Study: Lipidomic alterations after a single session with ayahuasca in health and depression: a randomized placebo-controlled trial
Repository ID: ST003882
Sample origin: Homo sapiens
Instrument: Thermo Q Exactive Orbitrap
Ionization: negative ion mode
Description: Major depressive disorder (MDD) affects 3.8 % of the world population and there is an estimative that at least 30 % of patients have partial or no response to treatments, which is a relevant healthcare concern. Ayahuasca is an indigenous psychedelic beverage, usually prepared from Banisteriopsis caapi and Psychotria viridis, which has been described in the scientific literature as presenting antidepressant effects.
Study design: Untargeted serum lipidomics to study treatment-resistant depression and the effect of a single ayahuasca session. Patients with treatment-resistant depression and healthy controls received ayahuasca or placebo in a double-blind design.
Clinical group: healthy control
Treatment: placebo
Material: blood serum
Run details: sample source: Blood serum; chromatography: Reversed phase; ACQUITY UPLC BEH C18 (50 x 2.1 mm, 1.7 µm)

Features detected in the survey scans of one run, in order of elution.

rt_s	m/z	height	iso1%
623	401.9999	1.7e5	-
623	973.7841	3.5e5	72
623	259.1187	1.8e5	-
623	300.2626	1.8e5	-
624	766.2877	3.7e5	-
624	765.3413	3.4e5	-
624	923.5825	3.0e5	-
624	538.3060	2.7e5	-
624	604.2535	2.6e5	-
624	323.2208	2.6e5	-
624	200.9451	2.3e5	-
624	362.9816	2.2e5	-
625	535.3859	4.1e5	-
625	314.9805	3.3e5	-
625	465.4309	2.9e5	-
625	592.9213	2.3e5	-
625	271.2282	2.3e5	-
625	275.0262	2.2e5	-
626	315.9274	4.0e5	-
626	314.8734	3.5e5	-
626	572.8231	3.1e5	-
626	268.9014	2.9e5	-
626	373.0105	2.8e5	-
626	345.1554	2.2e5	-
626	259.1551	2.9e5	-
626	330.9471	2.7e5	-
626	650.7994	2.5e5	-
626	304.9643	2.5e5	-
626	351.2207	2.2e5	-
626	395.3896	1.9e5	-
627	598.3512	4.0e5	-
627	396.9829	3.9e5	-
627	550.8399	3.9e5	-
627	768.3157	3.7e5	-
627	316.9245	3.4e5	-
627	695.6292	3.4e5	-
627	228.2049	3.0e5	-
627	828.2827	2.6e5	-
627	478.9858	2.5e5	-
627	313.9312	2.3e5	-
627	364.8890	2.1e5	-
627	178.9430	2.0e5	-
628	376.8915	2.8e5	-
628	433.2081	2.3e5	-
628	334.9929	4.0e5	-
628	369.3012	3.5e5	-
628	769.3162	3.2e5	-
628	435.8613	2.9e5	-
628	271.1189	2.7e5	-
628	534.8211	2.6e5	-
629	141.0225	4.4e5	-
629	688.3111	3.9e5	-
629	256.9460	3.8e5	-
629	802.2647	3.8e5	-
629	544.2309	3.2e5	-
629	390.8432	3.0e5	-
629	378.9848	2.8e5	-
629	216.0044	2.8e5	-
629	156.9985	2.6e5	-
629	343.1762	2.5e5	-
629	198.9756	2.5e5	-
629	366.2706	2.0e5	-
630	480.3254	4.4e5	-
630	663.6290	4.2e5	-
630	496.8903	3.0e5	-
630	116.9209	2.9e5	-
630	437.2760	2.2e5	-
630	476.9084	2.0e5	-
631	174.9924	2.2e5	-
631	124.8475	2.0e5	-
631	428.9151	4.4e5	-
631	156.9441	4.0e5	-
631	465.3353	3.7e5	-
631	290.8835	3.4e5	-
631	661.5260	3.4e5	-
631	328.8848	2.9e5	-
631	866.5911	2.6e5	-
631	465.2636	2.5e5	-
632	255.9489	4.0e5	-
632	950.6097	3.6e5	-
632	497.3148	2.4e5	-
632	445.2435	2.3e5	-
632	140.9722	2.1e5	-
633	312.8991	3.7e5	-
633	733.5662	3.3e5	-
633	338.9136	3.2e5	-
633	537.0140	2.0e5	-
633	561.4523	4.6e5	-
633	711.3417	4.2e5	-
633	389.0766	4.2e5	-
633	445.2579	3.8e5	-
633	336.9519	3.5e5	-
633	209.0043	3.1e5	-
633	297.2799	3.1e5	-
633	157.0505	2.6e5	-
633	371.2078	2.5e5	-
633	269.0132	2.5e5	-
633	185.1183	2.5e5	-
633	512.8382	2.4e5	-
633	216.9177	2.4e5	-
633	568.9476	2.2e5	-
633	536.3889	2.1e5	-
633	221.9993	2.0e5	-
633	257.0518	1.9e5	-
634	407.2824	4.3e5	-
634	297.0081	3.7e5	-
634	203.9907	3.7e5	-
634	487.2903	3.6e5	-
634	360.0165	2.6e5	-
635	196.9943	3.5e5	-
635	870.6150	3.1e5	-
635	126.9872	2.3e5	-
635	750.3037	4.5e5	-
635	551.3628	4.4e5	-
635	448.9971	4.2e5	-
635	707.6553	3.7e5	-
635	567.3780	3.6e5	-
635	442.9800	3.4e5	-
635	667.3163	3.4e5	-
635	495.3371	2.6e5	-
635	331.1399	2.4e5	-
636	711.3044	4.0e5	-
636	724.2874	3.5e5	-
636	228.0454	2.8e5	-
637	294.8884	4.1e5	-
637	334.9386	2.9e5	-
637	743.3352	2.9e5	-
637	183.0330	2.8e5	-
637	375.1663	2.6e5	-
637	621.0015	2.1e5	-
637	215.0101	1.9e5	-
638	568.3530	4.4e5	54
638	545.4575	3.7e5	-
638	314.9157	3.6e5	-
638	612.3667	3.4e5	-
638	328.9591	2.9e5	-
638	257.1031	2.5e5	-
638	332.8839	2.5e5	-
638	415.8873	2.3e5	-
638	484.3128	3.9e5	-
639	689.5576	4.2e5	-
639	375.8943	4.0e5	-
639	676.2924	3.6e5	-
639	416.9418	3.3e5	-
639	361.1868	3.1e5	-
639	839.3252	3.1e5	-
639	483.0018	3.0e5	-
639	662.5289	3.0e5	-
639	651.2464	2.3e5	-
640	472.9168	3.2e5	-
640	675.5203	3.2e5	-
640	418.9546	2.9e5	-
640	417.3228	2.7e5	-
640	452.4558	2.7e5	-
640	725.2846	4.3e5	-
640	703.6608	4.0e5	-
640	572.8765	3.6e5	-
640	301.0107	2.8e5	-
640	217.0879	2.7e5	-
640	635.6317	2.4e5	-
641	291.0077	3.9e5	-
641	769.3668	3.5e5	-
641	693.3387	3.2e5	-
641	141.0616	2.5e5	-
641	870.6153	2.3e5	-
641	203.0299	2.3e5	-
642	302.9992	3.9e5	-
642	561.3262	2.5e5	-
642	644.5580	2.1e5	-
642	365.0318	3.4e5	-
642	372.8864	3.4e5	-
642	438.9787	2.7e5	-
642	314.9806	2.5e5	-
643	466.4713	3.4e5	-
643	350.8502	3.3e5	-
643	216.0043	3.0e5	-
643	639.2643	2.1e5	-
644	203.9826	4.4e5	-
644	705.6761	4.1e5	-
644	328.8848	2.8e5	-
644	402.9974	2.7e5	-
644	820.5983	2.4e5	-
645	418.9676	3.6e5	-
645	484.3130	3.0e5	-
645	874.3039	2.7e5	-
645	187.0976	2.7e5	-
645	174.9924	2.2e5	-
645	419.2283	2.2e5	-
645	317.0189	2.1e5	-
645	353.9296	2.9e5	-
646	457.9992	3.3e5	-
646	156.0013	3.1e5	-
646	373.0105	2.6e5	-
646	172.1425	2.4e5	-
646	689.3098	2.3e5	-
647	873.3029	3.4e5	-
647	318.0367	3.1e5	-
647	653.4926	2.7e5	-
647	363.2026	2.6e5	-
647	557.2990	2.5e5	-
